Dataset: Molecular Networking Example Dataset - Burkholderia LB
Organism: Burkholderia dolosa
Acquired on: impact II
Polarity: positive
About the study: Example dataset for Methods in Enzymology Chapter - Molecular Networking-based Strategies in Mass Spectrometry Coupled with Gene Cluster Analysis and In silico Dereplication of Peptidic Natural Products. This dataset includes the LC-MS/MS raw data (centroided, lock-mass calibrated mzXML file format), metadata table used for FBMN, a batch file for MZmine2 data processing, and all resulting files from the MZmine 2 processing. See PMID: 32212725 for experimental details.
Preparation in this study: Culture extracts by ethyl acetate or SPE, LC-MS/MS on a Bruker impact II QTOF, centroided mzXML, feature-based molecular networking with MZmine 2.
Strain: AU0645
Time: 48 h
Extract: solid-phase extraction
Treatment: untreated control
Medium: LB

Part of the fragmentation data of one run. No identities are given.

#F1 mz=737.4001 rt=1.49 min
89.107 12
131.081 10
244.092 5
247.176 18
737.402 100

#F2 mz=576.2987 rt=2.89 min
70.064 30
110.070 17
155.092 9
183.148 5
217.119 61
226.118 9
235.118 22
245.128 11
259.135 7
266.124 21
314.170 43
331.161 12
363.177 17
428.213 14
576.299 100

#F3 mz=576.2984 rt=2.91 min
70.064 33
110.071 18
155.092 10
183.150 5
216.097 3
217.118 57
235.119 20
245.127 8
266.125 21
285.121 4
314.171 48
331.159 11
363.177 19
428.213 14
576.299 100

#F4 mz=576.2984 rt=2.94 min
70.064 19
110.071 12
155.092 7
195.112 5
207.124 2
217.118 41
235.118 13
245.129 6
259.135 6
266.124 15
285.120 3
314.170 35
363.178 13
428.213 12
576.300 100

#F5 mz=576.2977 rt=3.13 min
70.064 19
110.070 9
120.080 13
155.092 7
183.150 5
195.112 4
211.143 4
217.119 41
235.119 14
245.128 8
266.125 16
285.121 14
314.171 29
331.160 11
363.176 12
428.214 13
576.299 100

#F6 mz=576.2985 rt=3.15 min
70.064 22
120.080 12
155.092 7
183.149 4
217.119 44
226.119 7
235.119 13
245.128 10
259.136 5
266.125 15
285.122 10
314.171 34
363.178 14
428.214 15
576.300 100

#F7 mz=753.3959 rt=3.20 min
86.059 10
105.102 19
131.081 11
245.161 5
263.172 10
350.204 10
753.398 100

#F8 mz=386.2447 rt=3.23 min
70.064 66
84.044 15
110.071 47
127.086 27
155.085 25
169.133 4
215.139 100
249.097 5
266.125 11
272.161 24
296.159 3
363.179 8

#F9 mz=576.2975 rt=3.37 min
70.064 22
120.081 18
126.055 5
183.150 7
217.120 50
226.119 11
235.119 15
245.129 16
266.125 15
285.121 5
314.171 35
331.161 21
428.215 23
576.299 100

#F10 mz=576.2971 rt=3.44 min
70.064 29
110.071 13
120.080 23
183.148 11
216.096 4
217.130 46
226.118 11
235.119 14
245.129 17
251.151 4
314.171 33
331.162 20
576.300 100

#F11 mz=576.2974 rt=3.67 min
70.064 29
110.071 16
120.080 23
183.149 14
211.143 18
216.099 5
217.130 45
223.155 13
245.128 18
251.151 8
266.124 17
314.171 32
331.163 17
369.207 4
428.214 24
576.299 100

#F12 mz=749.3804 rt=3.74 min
217.133 3
244.165 8
334.206 8
737.403 100
